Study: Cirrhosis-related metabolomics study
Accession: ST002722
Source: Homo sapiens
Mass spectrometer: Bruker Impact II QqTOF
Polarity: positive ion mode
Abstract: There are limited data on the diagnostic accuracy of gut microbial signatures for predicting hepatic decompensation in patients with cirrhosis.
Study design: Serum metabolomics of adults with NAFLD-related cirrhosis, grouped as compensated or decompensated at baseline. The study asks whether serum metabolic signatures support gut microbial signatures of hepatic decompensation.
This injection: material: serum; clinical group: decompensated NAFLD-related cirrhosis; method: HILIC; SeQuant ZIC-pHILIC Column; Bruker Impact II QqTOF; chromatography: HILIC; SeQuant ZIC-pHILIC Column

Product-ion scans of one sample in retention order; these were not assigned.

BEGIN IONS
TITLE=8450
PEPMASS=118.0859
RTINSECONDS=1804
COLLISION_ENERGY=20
72.0806 100
END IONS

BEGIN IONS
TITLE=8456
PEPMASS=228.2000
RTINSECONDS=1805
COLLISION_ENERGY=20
67.0540 50
81.0697 49
95.0852 100
97.1008 36
109.1013 50
END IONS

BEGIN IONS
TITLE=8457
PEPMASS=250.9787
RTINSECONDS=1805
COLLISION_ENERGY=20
196.9655 54
223.9764 100
241.9880 81
END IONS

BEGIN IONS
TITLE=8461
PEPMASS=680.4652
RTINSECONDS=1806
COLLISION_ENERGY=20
607.3934 18
608.3952 13
663.4557 100
664.4594 50
665.4590 21
END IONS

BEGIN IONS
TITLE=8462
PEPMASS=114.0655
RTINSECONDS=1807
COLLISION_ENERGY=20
114.0664 100
END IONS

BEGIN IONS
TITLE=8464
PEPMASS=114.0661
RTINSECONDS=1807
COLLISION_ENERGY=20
114.0667 100
END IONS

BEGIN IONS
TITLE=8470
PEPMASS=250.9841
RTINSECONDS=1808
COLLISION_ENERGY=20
196.9670 44
223.9757 100
241.9855 85
250.9869 50
END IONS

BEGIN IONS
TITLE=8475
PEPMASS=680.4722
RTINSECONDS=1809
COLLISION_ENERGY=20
607.3843 20
663.4556 100
664.4590 46
END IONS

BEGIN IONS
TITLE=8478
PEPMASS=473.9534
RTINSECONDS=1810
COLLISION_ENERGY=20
473.9610 100
END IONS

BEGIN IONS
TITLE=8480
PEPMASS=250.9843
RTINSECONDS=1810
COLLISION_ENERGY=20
196.9651 82
223.9770 100
241.9881 65
250.9861 53
END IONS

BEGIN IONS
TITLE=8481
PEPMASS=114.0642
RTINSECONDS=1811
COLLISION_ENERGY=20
114.0667 100
END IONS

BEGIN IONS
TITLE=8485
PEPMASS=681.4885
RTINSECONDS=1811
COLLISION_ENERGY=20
607.3954 21
663.4535 100
664.4595 53
END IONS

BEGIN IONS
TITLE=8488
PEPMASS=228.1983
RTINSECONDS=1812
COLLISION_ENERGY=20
67.0543 46
81.0703 72
83.0847 30
95.0860 100
109.1018 37
END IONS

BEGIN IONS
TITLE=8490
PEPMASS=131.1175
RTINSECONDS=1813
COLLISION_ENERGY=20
73.0642 73
86.0954 100
END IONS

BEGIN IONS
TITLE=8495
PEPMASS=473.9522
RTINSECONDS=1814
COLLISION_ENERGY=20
464.9532 98
473.9554 100
END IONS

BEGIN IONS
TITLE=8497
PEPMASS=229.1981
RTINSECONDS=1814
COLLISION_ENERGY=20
67.0542 47
69.0698 51
81.0700 40
83.0849 39
95.0848 100
109.1008 71
END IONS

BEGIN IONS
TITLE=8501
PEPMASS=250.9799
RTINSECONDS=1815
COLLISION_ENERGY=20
196.9656 60
223.9756 100
241.9880 86
END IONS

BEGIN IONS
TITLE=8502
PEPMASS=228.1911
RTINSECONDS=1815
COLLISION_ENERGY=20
67.0544 67
69.0698 40
81.0702 55
83.0846 37
95.0857 100
109.1011 71
END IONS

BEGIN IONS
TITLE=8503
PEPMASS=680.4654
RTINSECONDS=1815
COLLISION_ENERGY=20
607.3837 14
663.4561 100
664.4562 33
END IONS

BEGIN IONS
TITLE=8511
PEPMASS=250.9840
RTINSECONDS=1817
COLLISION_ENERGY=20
196.9653 46
223.9759 100
241.9873 56
250.9873 71
END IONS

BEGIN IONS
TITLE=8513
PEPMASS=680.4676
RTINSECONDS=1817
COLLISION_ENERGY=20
607.3974 29
608.3974 17
663.4531 100
664.4579 66
665.4658 17
END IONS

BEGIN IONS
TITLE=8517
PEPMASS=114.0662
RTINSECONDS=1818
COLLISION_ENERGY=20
70.0653 90
114.0670 100
END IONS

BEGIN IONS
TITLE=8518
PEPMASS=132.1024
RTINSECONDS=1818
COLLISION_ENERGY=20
86.0965 100
END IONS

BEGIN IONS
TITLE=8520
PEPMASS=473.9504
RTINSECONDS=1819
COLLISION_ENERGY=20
473.9561 100
END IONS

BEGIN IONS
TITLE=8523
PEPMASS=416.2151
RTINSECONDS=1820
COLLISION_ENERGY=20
119.0862 100
END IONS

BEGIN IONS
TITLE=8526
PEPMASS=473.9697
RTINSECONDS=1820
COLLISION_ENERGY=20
464.9581 100
END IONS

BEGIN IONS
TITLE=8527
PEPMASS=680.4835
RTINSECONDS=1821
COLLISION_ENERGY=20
607.3904 23
663.4547 100
664.4525 55
END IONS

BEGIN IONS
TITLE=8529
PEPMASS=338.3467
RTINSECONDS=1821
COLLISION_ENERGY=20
338.3418 100
END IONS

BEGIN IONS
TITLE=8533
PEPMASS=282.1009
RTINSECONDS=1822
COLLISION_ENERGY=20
265.0029 100
END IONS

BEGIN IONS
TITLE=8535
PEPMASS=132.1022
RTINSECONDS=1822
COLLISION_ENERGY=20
86.0964 100
END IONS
